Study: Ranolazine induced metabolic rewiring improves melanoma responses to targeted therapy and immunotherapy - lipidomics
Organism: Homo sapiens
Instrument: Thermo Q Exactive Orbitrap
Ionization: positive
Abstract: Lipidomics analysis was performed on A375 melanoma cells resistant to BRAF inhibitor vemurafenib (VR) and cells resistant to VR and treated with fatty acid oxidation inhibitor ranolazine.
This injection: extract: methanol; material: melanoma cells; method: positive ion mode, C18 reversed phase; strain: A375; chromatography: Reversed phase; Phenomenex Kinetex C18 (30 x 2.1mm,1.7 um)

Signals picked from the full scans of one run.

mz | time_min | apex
688.5258 | 2.64 | 1.4e5
417.2597 | 2.64 | 1.2e5
915.5939 | 2.64 | 1.1e5
445.2912 | 2.64 | 8.8e4
427.3782 | 2.64 | 8.4e4
575.3557 | 2.64 | 8.2e4
139.1119 | 2.64 | 7.0e4
225.1487 | 2.64 | 6.2e4
402.2488 | 2.64 | 5.6e4
505.4005 | 2.66 | 2.9e5
725.5566 | 2.66 | 2.7e5
643.5649 | 2.66 | 1.7e5
850.2512 | 2.66 | 1.4e5
688.4925 | 2.66 | 1.2e5
873.6686 | 2.66 | 1.2e5
665.6202 | 2.66 | 1.1e5
593.3650 | 2.66 | 8.0e4
376.2326 | 2.66 | 7.0e4
891.5917 | 2.68 | 1.9e5
285.1698 | 2.68 | 7.0e4
678.5426 | 2.71 | 3.2e5
856.5835 | 2.71 | 2.9e5
835.6522 | 2.71 | 2.5e5
714.5068 | 2.71 | 2.0e5
711.4940 | 2.71 | 1.6e5
1435.1240 | 2.71 | 1.5e5
1484.9376 | 2.71 | 1.4e5
1436.0582 | 2.71 | 1.3e5
934.6323 | 2.71 | 8.5e4
848.6545 | 2.71 | 7.6e4
1452.1009 | 2.73 | 3.2e5
1462.0787 | 2.73 | 2.2e5
1489.1012 | 2.73 | 2.1e5
679.4497 | 2.73 | 1.9e5
923.6846 | 2.73 | 1.9e5
828.5487 | 2.73 | 1.8e5
649.4011 | 2.73 | 1.8e5
185.0767 | 2.73 | 8.0e4
937.6986 | 2.73 | 7.9e4
899.6842 | 2.75 | 3.0e5
752.5215 | 2.75 | 2.0e5
861.6670 | 2.75 | 1.8e5
796.5251 | 2.75 | 1.7e5
189.6398 | 2.75 | 1.5e5
549.4874 | 2.75 | 1.2e5
295.2270 | 2.75 | 7.3e4
241.1437 | 2.75 | 6.5e4
320.2067 | 2.75 | 6.2e4
1251.8311 | 2.77 | 1.7e5
913.7010 | 2.77 | 1.3e5
887.6852 | 2.77 | 1.0e5
165.0912 | 2.77 | 8.7e4
1485.9482 | 2.79 | 2.8e5
844.6060 | 2.79 | 2.3e5
575.5028 | 2.79 | 2.1e5
858.5985 | 2.79 | 1.9e5
538.5561 | 2.79 | 9.6e4
850.6384 | 2.81 | 3.3e5
816.5883 | 2.81 | 2.7e5
812.6949 | 2.81 | 1.5e5
601.5175 | 2.81 | 1.3e5
698.5121 | 2.81 | 1.2e5
536.5039 | 2.81 | 1.1e5
1498.0791 | 2.81 | 1.1e5
825.6294 | 2.81 | 1.0e5
1487.1154 | 2.85 | 2.6e5
757.6238 | 2.85 | 2.4e5
1482.0800 | 2.85 | 1.9e5
736.5264 | 2.85 | 1.7e5
772.5242 | 2.85 | 1.6e5
710.5921 | 2.87 | 3.0e5
196.6475 | 2.87 | 2.5e5
1476.0921 | 2.87 | 2.2e5
824.5564 | 2.87 | 2.2e5
872.6403 | 2.87 | 1.5e5
1474.0799 | 2.87 | 1.2e5
927.7116 | 2.87 | 1.2e5
856.6544 | 2.87 | 8.3e4
802.6432 | 2.89 | 3.1e5
790.2310 | 2.89 | 1.9e5
745.6245 | 2.89 | 1.5e5
757.5917 | 2.89 | 1.0e5
295.1907 | 2.89 | 1.0e5
714.5431 | 2.91 | 3.2e5
228.2321 | 2.91 | 1.0e5
399.3467 | 2.93 | 3.3e5
858.6668 | 2.93 | 3.2e5
564.5350 | 2.93 | 3.1e5
420.3317 | 2.93 | 3.0e5
364.2609 | 2.93 | 2.6e5
546.5244 | 2.93 | 2.5e5
591.5343 | 2.93 | 2.4e5
852.6540 | 2.93 | 2.3e5
863.7180 | 2.93 | 2.3e5
893.7241 | 2.93 | 2.0e5
678.5402 | 2.93 | 1.9e5
1446.0863 | 2.93 | 1.6e5
653.5506 | 2.93 | 1.6e5
171.1379 | 2.93 | 1.2e5
540.5353 | 2.96 | 2.8e5
